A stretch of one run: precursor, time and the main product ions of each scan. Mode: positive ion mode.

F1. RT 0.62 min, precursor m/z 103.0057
strong (>30%): 58.0645 63.9974 74.9221
medium (5-30%): 50.0137 55.9360 58.9942 60.9843 61.9794 72.9375 88.9347
weak (<5%): 59.0662

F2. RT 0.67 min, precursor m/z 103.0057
strong (>30%): 58.0640
medium (5-30%): 53.0367 60.0825 60.9848 62.9848 63.9966 74.9224 78.9510
weak (<5%): 57.9364

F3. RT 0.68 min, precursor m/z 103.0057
strong (>30%): 58.0652 74.9189
medium (5-30%): 59.0657 62.9860 87.9275

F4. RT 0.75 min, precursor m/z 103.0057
strong (>30%): 58.0670
medium (5-30%): 51.0225 53.9431 59.0722 60.9875 63.9973 74.9215 76.9377 87.9326
weak (<5%): 60.0839 79.0204 86.9580

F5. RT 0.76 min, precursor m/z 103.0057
strong (>30%): 55.9344 58.0648 60.0741 60.9844 64.0011 74.9224 76.9338 88.9294
medium (5-30%): 50.0142 51.0224 57.0562 59.0710 87.9279

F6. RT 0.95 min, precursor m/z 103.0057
strong (>30%): 51.0661 55.9811 59.0424 63.0402 64.0450 74.9732
medium (5-30%): 63.0715 87.9843

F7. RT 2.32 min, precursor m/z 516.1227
strong (>30%): 191.0487 441.0878 455.0883 466.0862 483.0827 486.0780 488.1320 500.0896 501.0988 502.1041
medium (5-30%): 209.0469 413.0850 429.0783 438.0635

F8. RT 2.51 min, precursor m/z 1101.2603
strong (>30%): 570.1125 571.1149 572.1110
weak (<5%): 162.1085 376.8559 446.8699 486.5057 570.1824 573.1311 1067.9377

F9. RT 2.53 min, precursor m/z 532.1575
strong (>30%): 471.1315 516.1274 517.1354 532.1592
medium (5-30%): 470.1201 472.1278 472.1510 486.1197 487.1195 498.1138 499.1308 500.1357 502.1147 518.1363

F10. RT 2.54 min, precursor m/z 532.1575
strong (>30%): 471.1323 516.1304 517.1397 532.1539
medium (5-30%): 470.1147 472.1308 486.1130 487.1201 488.1368 498.1122 499.1192 501.1082 502.1207 518.1379

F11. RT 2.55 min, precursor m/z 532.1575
strong (>30%): 516.1246 517.1349 518.1343 532.1591
medium (5-30%): 55.0154 456.1052 471.1330 472.1288 474.1133 486.1147 488.1351 498.1125 499.1322 519.1447

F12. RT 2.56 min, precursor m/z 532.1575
strong (>30%): 471.1286 516.1295 517.1326 518.1352 532.1589
medium (5-30%): 452.0913 453.1233 472.1257 474.1190 488.1292 498.1148 499.1161 502.1073 519.1362

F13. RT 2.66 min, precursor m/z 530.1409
strong (>30%): 497.1128 498.1133 514.1118 515.1139 516.1250 530.1454
medium (5-30%): 349.0928 395.0916 395.1134 438.0950 454.0856 469.1162 484.0959 499.1145

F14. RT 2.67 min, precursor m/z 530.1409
strong (>30%): 453.0812 469.1120 470.1154 471.1282 485.1057 497.1056 499.1163 514.1118 515.1151 516.1201 530.1367
medium (5-30%): 483.0798 487.1163 517.1243

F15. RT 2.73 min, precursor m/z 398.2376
strong (>30%): 398.2357
medium (5-30%): 69.0341 73.0080 177.9937 178.0162 189.9765 221.8148
weak (<5%): 98.0942 167.1115 314.1865 383.2245

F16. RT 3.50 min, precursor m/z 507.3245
strong (>30%): 507.3266
medium (5-30%): 52.9976 57.0342 98.0317 142.0573 155.0715 214.1103 289.1537 421.2223
weak (<5%): 95.0457 97.0242 112.0466 124.0376 156.0674

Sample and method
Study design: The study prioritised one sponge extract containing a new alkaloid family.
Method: UPLC-QTOF MS/MS, Agilent 6545
Run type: standard
Title: Marine Specimens Lab
Repository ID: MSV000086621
